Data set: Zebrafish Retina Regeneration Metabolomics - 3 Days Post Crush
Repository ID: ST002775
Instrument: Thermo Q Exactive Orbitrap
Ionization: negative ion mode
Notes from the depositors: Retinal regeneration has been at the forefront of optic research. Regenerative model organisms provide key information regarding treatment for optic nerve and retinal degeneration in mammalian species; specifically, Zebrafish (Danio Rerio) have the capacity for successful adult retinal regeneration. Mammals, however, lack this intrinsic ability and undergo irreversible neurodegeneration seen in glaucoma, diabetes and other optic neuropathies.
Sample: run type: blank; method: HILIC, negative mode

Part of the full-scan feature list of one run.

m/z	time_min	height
236.918	7.60	3.0e4
127.049	7.60	2.9e4
153.030	7.60	2.7e4
212.929	7.62	8.2e4
330.902	7.62	3.0e4
311.906	7.62	2.9e4
311.957	7.64	4.0e4
513.839	7.64	3.4e4
398.983	7.64	2.9e4
168.030	7.64	2.8e4
133.076	7.64	2.6e4
506.816	7.65	5.1e4
130.058	7.65	3.2e4
147.029	7.67	8.6e4
352.884	7.67	3.6e4
316.925	7.67	3.5e4
91.003	7.69	3.8e4
378.090	7.69	3.5e4
130.095	7.69	3.4e4
469.886	7.69	2.9e4
428.785	7.69	2.6e4
260.976	7.71	5.3e4
412.851	7.71	4.2e4
175.946	7.71	3.6e4
125.023	7.71	3.5e4
376.892	7.71	3.4e4
124.003	7.72	5.2e4
416.877	7.72	3.2e4
186.158	7.72	3.0e4
205.160	7.72	2.8e4
372.899	7.72	2.6e4
99.008	7.74	7.7e4
290.906	7.74	5.3e4
278.001	7.74	4.4e4
233.929	7.74	3.0e4
300.913	7.74	2.8e4
218.963	7.76	1.1e5
196.072	7.76	7.1e4
394.840	7.76	2.7e4
334.874	7.77	9.7e4
159.893	7.79	3.0e4
116.941	7.79	2.8e4
174.934	7.79	2.7e4
209.030	7.81	4.5e4
165.055	7.81	3.5e4
303.962	7.81	2.4e4
295.912	7.83	6.6e4
374.950	7.83	4.2e4
87.019	7.83	3.7e4
430.870	7.83	3.7e4
171.027	7.83	3.2e4
232.931	7.84	4.5e4
124.006	7.84	3.3e4
146.053	7.84	2.7e4
175.954	7.84	2.6e4
88.039	7.84	2.5e4
260.976	7.86	4.4e4
126.019	7.86	3.6e4
236.918	7.86	2.1e4
426.126	7.88	3.6e4
143.034	7.88	2.8e4
160.051	7.88	2.8e4
157.061	7.90	2.3e4
246.959	7.91	6.3e4
194.901	7.91	4.2e4
142.040	7.91	3.6e4
260.976	7.93	5.3e4
173.004	7.93	2.7e4
99.925	7.95	1.1e5
274.888	7.95	5.0e4
332.851	7.95	3.4e4
179.997	7.95	2.5e4
116.930	7.97	1.4e5
216.928	7.97	4.3e4
172.961	7.97	4.1e4
234.983	7.97	3.6e4
156.056	7.97	2.8e4
155.046	7.97	2.7e4
123.044	7.97	2.6e4
177.903	7.97	2.2e4
255.961	7.98	2.5e4
132.029	8.00	9.8e4
294.950	8.02	3.2e4
233.929	8.02	2.4e4
213.908	8.04	7.3e4
274.907	8.04	4.9e4
194.910	8.04	4.3e4
186.158	8.04	2.9e4
232.931	8.05	4.5e4
474.909	8.05	4.0e4
314.983	8.05	2.9e4
473.284	8.05	2.9e4
282.958	8.07	3.6e4
160.943	8.07	2.6e4
158.090	8.09	3.2e4
147.029	8.11	8.3e4
205.160	8.11	2.7e4
654.810	8.11	2.6e4
234.983	8.12	2.9e4
213.015	8.12	2.6e4
